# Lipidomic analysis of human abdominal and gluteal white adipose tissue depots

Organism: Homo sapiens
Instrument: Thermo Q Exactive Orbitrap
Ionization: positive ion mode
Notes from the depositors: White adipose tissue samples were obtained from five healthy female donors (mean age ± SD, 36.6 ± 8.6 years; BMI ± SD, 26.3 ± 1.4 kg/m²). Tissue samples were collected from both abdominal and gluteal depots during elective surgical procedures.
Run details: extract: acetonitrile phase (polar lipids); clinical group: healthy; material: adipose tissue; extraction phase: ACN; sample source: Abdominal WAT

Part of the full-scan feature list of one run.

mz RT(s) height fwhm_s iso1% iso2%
532.4404 1238 5.1e4 24 - -
964.7849 1238 4.7e4 19 - -
928.8339 1240 2.1e5 13 70 -
446.8889 1240 1.1e5 863 - -
333.3352 1240 5.1e4 109 - -
699.5974 1240 5.1e4 21 - -
330.2644 1243 7.1e4 423 - -
531.4092 1243 6.2e4 19 - -
687.2033 1243 5.9e4 160 - -
319.2251 1243 4.5e4 29 - -
300.2174 1246 5.0e4 32 - -
903.8179 1248 2.8e5 21 35 -
926.8158 1248 1.1e5 27 63 -
593.4434 1248 5.6e4 40 - -
426.2189 1248 5.5e4 51 - -
356.3892 1248 4.8e4 30 - -
769.5276 1251 2.9e5 13 49 -
764.5733 1251 1.3e5 13 - -
931.7706 1251 7.6e4 24 - -
271.1895 1251 6.2e4 676 - -
251.1641 1251 5.7e4 48 - -
439.3158 1251 4.8e4 19 - -
843.6848 1254 4.0e5 16 57 23
684.6139 1254 4.7e4 13 - -
730.5854 1257 4.9e5 14 42 -
713.5581 1257 2.3e5 14 46 -
751.5141 1257 7.8e4 11 - -
402.3584 1257 5.2e4 38 - -
282.2797 1259 5.1e4 35 - -
1138.3236 1262 2.8e5 11 104 -
601.5245 1262 6.2e4 400 - -
888.8032 1265 2.0e5 19 68 -
893.7589 1265 1.4e5 16 63 -
817.6699 1265 1.3e5 13 - -
582.8636 1265 5.7e4 123 - -
415.1065 1265 5.3e4 56 - -
286.9077 1267 4.4e4 16 - -
761.2218 1270 5.7e4 48 - -
450.3589 1270 5.0e4 21 - -
862.7877 1273 4.6e5 21 60 15
867.7437 1273 4.1e5 16 50 -
701.2564 1273 6.5e4 67 - -
964.7857 1273 6.0e4 19 - -
516.3918 1273 5.7e4 96 - -
313.0979 1273 5.2e4 11 - -
270.3161 1273 5.1e4 43 - -
255.1959 1275 5.9e4 32 - -
536.8038 1278 5.5e4 27 - -
298.2463 1278 5.1e4 16 - -
537.1672 1278 4.7e4 16 - -
812.7635 1281 6.0e4 11 - -
319.2251 1281 4.4e4 21 - -
307.1904 1283 5.2e4 99 - -
481.2850 1283 4.3e4 19 - -
836.7717 1286 4.3e5 27 56 -
841.7273 1286 3.6e5 27 60 22
1176.3333 1286 2.6e5 11 - -
1175.3337 1286 2.2e5 8 - -
356.2893 1289 5.4e4 21 - -
974.8144 1289 4.8e4 27 - -
637.4695 1291 5.9e4 37 - -
269.1753 1291 5.5e4 96 - -
429.8442 1291 5.4e4 43 - -
468.8159 1291 4.4e4 16 - -
335.2212 1294 5.2e4 88 - -
659.5155 1294 5.0e4 72 - -
857.7001 1294 4.9e4 19 - -
930.8488 1297 2.0e5 16 62 -
933.7897 1297 1.3e5 16 71 -
698.5943 1297 6.3e4 104 - -
532.8829 1297 6.1e4 96 - -
300.2175 1297 5.7e4 21 - -
810.7554 1299 3.9e5 19 61 19
815.7111 1299 3.3e5 19 62 17
928.8339 1299 1.6e5 16 73 -
414.1838 1299 5.3e4 19 - -
575.1263 1299 4.7e4 59 - -
261.0930 1299 4.6e4 53 - -
504.3208 1299 4.6e4 32 - -
378.9013 1302 1.0e5 846 - -
465.3626 1302 6.1e4 64 - -
905.8333 1305 3.3e5 24 - -
949.7465 1305 1.4e5 13 - -
333.3352 1305 5.3e4 24 - -
542.9289 1305 5.2e4 61 - -
601.4718 1305 4.6e4 24 - -
311.2951 1305 4.1e4 37 - -
577.5202 1307 7.4e4 48 - -
571.4296 1307 6.1e4 112 - -
726.6254 1307 4.9e4 51 - -
417.3020 1310 5.4e4 93 - -
448.3515 1310 5.2e4 99 - -
699.5977 1310 4.3e4 48 - -
502.4113 1315 5.3e4 115 - -
255.9786 1315 5.0e4 59 - -
871.7161 1318 4.8e5 16 68 25
396.9077 1318 5.6e4 101 - -
479.1075 1318 5.6e4 91 - -
643.8362 1318 5.2e4 96 - -
837.7379 1318 5.0e4 32 - -
264.9289 1318 4.9e4 27 - -
319.2252 1318 4.9e4 16 - -
372.1671 1321 5.1e4 184 - -
794.7252 1323 5.2e4 83 - -
337.2166 1323 5.0e4 43 - -
414.1841 1323 4.9e4 40 - -
363.1725 1323 4.8e4 43 - -
267.2325 1323 4.8e4 29 - -
294.2410 1326 5.2e4 133 - -
282.2797 1329 5.2e4 40 - -
833.2432 1329 5.0e4 72 - -
274.8817 1329 4.7e4 16 - -
845.7017 1331 1.1e5 11 - -
719.8555 1334 1.4e5 738 - -
270.3162 1334 5.4e4 29 - -
890.8193 1337 1.7e5 16 59 -
895.7748 1337 1.2e5 19 - -
683.6031 1337 4.9e4 27 - -
670.5633 1339 5.6e4 107 - -
457.2760 1339 5.3e4 179 - -
453.1671 1342 4.7e4 40 - -
709.5170 1342 4.3e4 16 - -
843.7431 1344 1.4e5 45 54 -
838.7876 1344 1.4e5 45 58 -
869.7587 1347 1.3e5 40 59 -
307.1906 1347 4.9e4 123 - -
864.8034 1350 1.6e5 40 57 -
461.3283 1350 5.6e4 38 - -
379.2530 1350 5.5e4 29 - -
454.8667 1350 4.7e4 75 - -
930.8505 1352 1.6e5 16 53 -
935.8067 1352 1.2e5 16 67 -
974.8159 1352 5.7e4 24 - -
356.3893 1352 5.6e4 67 - -
964.7861 1352 5.5e4 59 - -
481.2852 1352 4.9e4 35 - -
446.3487 1352 4.9e4 24 - -
436.8585 1352 4.8e4 32 - -
286.9078 1355 4.4e4 13 - -
341.2689 1355 4.3e4 35 - -
417.3021 1358 5.6e4 16 - -
615.5807 1358 4.6e4 13 - -
263.0821 1358 4.5e4 53 - -
502.4114 1361 5.4e4 43 - -
335.2566 1361 5.3e4 35 - -
396.9079 1361 4.8e4 51 - -
261.0929 1361 4.8e4 75 - -
420.9692 1363 4.7e4 24 - -
427.2463 1366 7.8e4 407 - -
476.3311 1366 5.6e4 53 - -
565.8200 1366 5.4e4 78 - -
489.8771 1366 5.4e4 32 - -
894.8107 1366 4.7e4 27 - -
908.7916 1366 4.6e4 27 - -
925.7636 1369 1.6e5 16 52 -
787.8430 1369 9.5e4 757 - -
820.7402 1369 4.9e4 27 - -
874.7876 1369 4.5e4 32 - -
504.3214 1369 4.3e4 13 - -
852.7316 1369 4.3e4 24 - -
575.1264 1371 4.2e4 21 - -
532.8830 1374 5.3e4 59 - -
497.8324 1374 5.2e4 64 - -
537.1679 1374 5.1e4 29 - -
328.2571 1374 4.3e4 32 - -
358.3687 1374 4.2e4 16 - -
255.9786 1377 4.5e4 19 - -
899.7472 1379 1.5e5 13 58 -
337.2165 1382 5.8e4 91 - -
379.2532 1382 5.6e4 29 - -
886.7698 1382 5.6e4 75 - -
390.3227 1382 4.9e4 91 - -
638.3101 1382 4.9e4 40 - -
528.9136 1382 4.8e4 96 - -
684.6146 1382 4.6e4 32 - -
260.9496 1385 4.0e4 21 - -
531.4093 1387 6.4e4 179 - -
699.5979 1387 5.4e4 149 - -
465.3632 1387 5.2e4 40 - -
464.9127 1387 5.0e4 51 - -
372.1368 1390 5.6e4 59 - -
837.7381 1390 5.0e4 51 - -
409.2729 1390 4.8e4 35 - -
325.2007 1390 4.7e4 29 - -
683.6033 1393 4.9e4 43 - -
267.2325 1393 4.6e4 16 - -
554.4636 1393 4.4e4 43 - -
446.3488 1393 4.4e4 21 - -
797.7437 1393 4.2e4 35 - -
852.8027 1395 3.6e5 19 52 17
857.7589 1395 2.5e5 19 53 -
659.5156 1395 5.5e4 125 - -
341.0946 1395 5.0e4 21 - -
846.4862 1398 5.7e4 77 - -
311.1273 1398 4.8e4 64 - -
294.2412 1401 6.2e4 239 - -
255.1962 1401 5.7e4 187 - -
923.8145 1401 4.9e4 32 - -
774.2753 1403 5.6e4 186 - -
333.3353 1403 5.4e4 125 - -
